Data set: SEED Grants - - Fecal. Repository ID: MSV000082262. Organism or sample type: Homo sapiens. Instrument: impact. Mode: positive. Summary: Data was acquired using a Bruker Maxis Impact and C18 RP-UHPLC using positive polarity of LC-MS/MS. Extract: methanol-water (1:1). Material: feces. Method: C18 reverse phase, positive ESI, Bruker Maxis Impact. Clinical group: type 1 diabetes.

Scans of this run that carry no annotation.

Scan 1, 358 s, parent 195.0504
m/z,RA
77.0403,25
95.0498,33
105.0351,100
106.0364,5
107.0512,8
117.0030,12
135.0453,7
160.9925,39
165.9928,7
179.0030,48

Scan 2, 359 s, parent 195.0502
m/z,RA
77.0411,17
95.0499,14
105.0357,100
107.0517,12
117.0018,20
135.0423,14
135.1207,6
160.9911,15
179.0031,66

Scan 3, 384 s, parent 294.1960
m/z,RA
98.9765,7
107.0872,7
112.0293,10
131.0023,40
133.1013,6
149.0134,30
167.0231,26
187.0260,4
223.0487,15
228.9800,5
239.1360,11
257.1443,31
275.1536,100
276.1154,4
276.1600,14

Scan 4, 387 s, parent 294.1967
m/z,RA
84.0186,4
93.0218,6
105.0717,5
112.0301,9
112.9921,8
121.0362,4
131.0019,41
139.0748,4
149.0129,40
153.0040,4
167.0239,25
189.0446,4
223.0506,15
231.0914,4
239.1318,13
250.9416,4
257.1416,24
269.9139,4
275.1537,100
276.1577,12
279.1280,4

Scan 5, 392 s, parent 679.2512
m/z,RA
335.1914,3
337.1055,100
338.1093,20
339.1115,3
353.2007,2
365.1365,64
366.1399,15

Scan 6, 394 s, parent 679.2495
m/z,RA
337.1049,100
338.1082,20
339.1149,2
365.1370,67
366.1391,14
676.4020,2

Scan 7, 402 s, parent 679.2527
m/z,RA
337.1057,49
337.2056,2
338.1088,9
365.1369,100
366.1399,24
367.1431,4

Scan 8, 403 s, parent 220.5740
m/z,RA
77.0399,8
95.0497,14
105.0352,90
106.0368,5
153.0248,3
160.9917,26
165.9783,3
176.9791,5
179.0031,43
181.0368,3
189.0402,3
193.0210,3
197.0131,63
198.0150,7
199.0441,4
215.0241,100
216.0264,7

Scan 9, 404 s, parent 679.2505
m/z,RA
337.1053,50
337.2071,5
338.1084,11
355.2159,4
365.1368,100
366.1401,23
367.1438,4

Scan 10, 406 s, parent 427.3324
m/z,RA
84.9622,1
105.0342,10
106.0365,1
107.0859,1
123.1215,1
160.9911,2
163.0761,7
179.0022,3
197.0137,6
198.0181,1
215.0238,7
216.0257,1
219.0228,1
255.0584,1
277.0845,1
305.0715,1
313.0970,1
319.0467,1
319.1971,3
323.0828,2
337.2046,9
338.2073,4
339.2101,1
355.2171,5
356.2132,1
365.1357,6
366.1420,1
381.0994,2
399.1104,3
400.1181,1
427.3321,100

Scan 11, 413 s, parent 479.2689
m/z,RA
109.1016,3
145.1050,3
147.1203,2
149.0604,2
165.0928,9
166.0938,2
173.0957,2
203.1079,4
239.1301,9
251.0827,3
253.1449,3
257.1438,24
258.1462,3
275.1539,100
276.1566,10
277.1578,3
277.1847,2
293.1646,24
294.1691,4
311.1732,4
343.2266,2
397.2405,3
415.2512,10
416.2565,4
433.2613,17
434.2679,8
435.2920,5
436.2966,3
451.2721,35
452.2767,14
453.2761,3
461.2670,2
476.2711,4
477.3184,18

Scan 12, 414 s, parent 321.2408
m/z,RA
121.1007,2
123.1180,3
133.0998,2
145.1021,2
149.1342,3
187.1485,2
239.1342,15
257.1438,28
258.1482,4
273.1397,3
275.1543,100
276.1576,8
277.1596,3
293.1656,29
294.1680,3
295.1685,4
311.1685,2
319.1909,3
319.2224,5
321.2428,4

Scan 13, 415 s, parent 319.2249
m/z,RA
95.0868,4
121.1028,4
135.1168,5
147.1162,3
149.0629,4
239.1324,11
257.1431,26
258.1521,4
275.1544,100
276.1596,7
293.1631,31
294.1682,3
311.1596,3
317.2118,5
319.2259,16

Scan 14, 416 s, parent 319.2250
m/z,RA
135.1186,4
149.1315,2
239.1330,9
257.1438,22
275.1532,100
276.1589,6
293.1625,27
294.1630,3
311.1753,2
317.1721,2
317.2035,2
319.2206,9

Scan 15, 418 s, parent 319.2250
m/z,RA
105.0352,2
121.1028,3
135.1174,3
149.0585,3
227.0598,4
239.1326,11
257.1425,22
258.1394,2
275.1541,100
276.1571,11
277.1537,3
293.1643,30
294.1671,2
311.1822,2
319.2235,21

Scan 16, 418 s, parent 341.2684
m/z,RA
81.0709,3
105.0352,26
106.0394,4
163.0758,33
227.0811,8
239.1324,4
257.1444,8
275.1547,23
276.1558,4
283.1521,4
297.2606,4
341.2658,100

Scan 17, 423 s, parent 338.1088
m/z,RA
67.0582,13
95.0871,14
133.1014,10
149.1353,10
159.1168,12
161.1322,14
177.1296,11
296.2554,10
308.9072,12
321.2581,10
338.1090,100

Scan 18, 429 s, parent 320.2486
m/z,RA
69.0740,34
81.0715,58
83.0867,52
93.0702,48
95.0868,68
97.0644,40
97.1036,90
97.9696,54
107.0859,74
109.1001,48
110.9765,53
121.1028,58
123.1194,37
125.0970,49
128.9888,50
133.9879,40
135.1187,89
137.0232,35
139.1118,68
146.9947,62
149.1337,100
153.1284,82
163.1498,86
167.1470,47
177.1644,40
181.1599,42
191.1820,51
203.0647,35
207.0518,37
217.0771,35
245.1041,57
247.2406,51
259.1199,50
273.1409,74
287.1529,54
303.1862,61

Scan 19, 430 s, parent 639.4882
m/z,RA
321.2117,7
337.1053,6
339.2213,58
340.2249,11
357.2319,100
358.2354,23
359.2357,2
375.2428,49
376.2464,10
639.4880,26

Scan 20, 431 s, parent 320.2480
m/z,RA
81.0716,80
83.0874,58
91.0532,29
92.9879,38
93.0718,75
95.0867,65
97.0652,51
97.1026,63
107.0871,64
109.1015,100
110.9754,48
121.1026,61
123.1170,33
125.0976,39
128.9857,71
135.1175,92
139.1114,54
146.9986,51
149.1327,67
163.1502,78
167.1433,61
199.0641,28
205.1987,32
207.0589,47
217.0784,54
231.0912,59
245.1120,35
247.2450,28
259.1227,35
265.2518,46
273.1374,49
287.1486,34
301.1705,32
303.1874,67
315.1877,28
318.2096,30

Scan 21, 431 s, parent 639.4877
m/z,RA
321.2105,7
337.1053,6
339.2212,62
340.2248,11
357.2321,100
358.2356,21
359.2359,3
375.2427,46
376.2457,10
639.4874,24

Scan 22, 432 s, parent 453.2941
m/z,RA
89.0608,2
115.0384,3
133.0801,1
137.0584,1
207.0501,1
275.1133,2
277.0900,1
331.1521,2
357.2307,2
405.2304,2
428.7847,1
433.3033,1
450.2861,21
450.7886,13
451.2760,4
451.3389,2
453.2954,100

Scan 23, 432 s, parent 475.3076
m/z,RA
165.0934,2
472.2990,10
472.8008,9
473.3448,100
475.3078,98

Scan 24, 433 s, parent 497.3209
m/z,RA
89.0614,1
95.0884,1
98.9850,4
125.0949,1
133.0851,2
155.0114,7
251.0848,1
277.0958,1
339.2187,1
357.2281,1
429.2325,1
443.3330,1
447.2467,1
449.2596,1
472.8037,1
494.3158,7
494.8133,4
495.3168,3
497.3206,100

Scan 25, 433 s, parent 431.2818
m/z,RA
133.0849,2
147.1176,2
251.0846,4
428.2724,13
428.7746,9
429.3194,100
431.2809,35

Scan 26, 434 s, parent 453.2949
m/z,RA
93.0718,2
133.0874,2
151.0793,1
233.0716,3
251.0799,4
275.1105,1
277.0989,2
341.2341,1
373.2248,2
405.2312,2
428.2744,2
450.2832,15
450.7878,12
451.2881,5
453.2952,100

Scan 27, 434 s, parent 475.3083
m/z,RA
329.2007,2
472.3017,12
472.7992,7
473.3453,100
475.3072,79

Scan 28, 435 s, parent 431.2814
m/z,RA
165.0921,2
277.0983,3
428.2745,15
428.7723,12
429.3203,100
431.2812,48

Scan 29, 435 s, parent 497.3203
m/z,RA
89.0620,1
98.9853,1
133.0900,1
155.0113,7
207.0537,1
251.0851,1
333.1905,2
353.2234,1
429.2315,1
430.2401,1
443.3403,1
447.2353,2
449.2563,1
494.3129,6
494.8112,5
495.3182,3
497.3209,100

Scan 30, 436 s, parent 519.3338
m/z,RA
89.0606,2
251.0788,1
516.3244,6
516.8245,4
517.2918,3
517.3715,60
519.3335,100
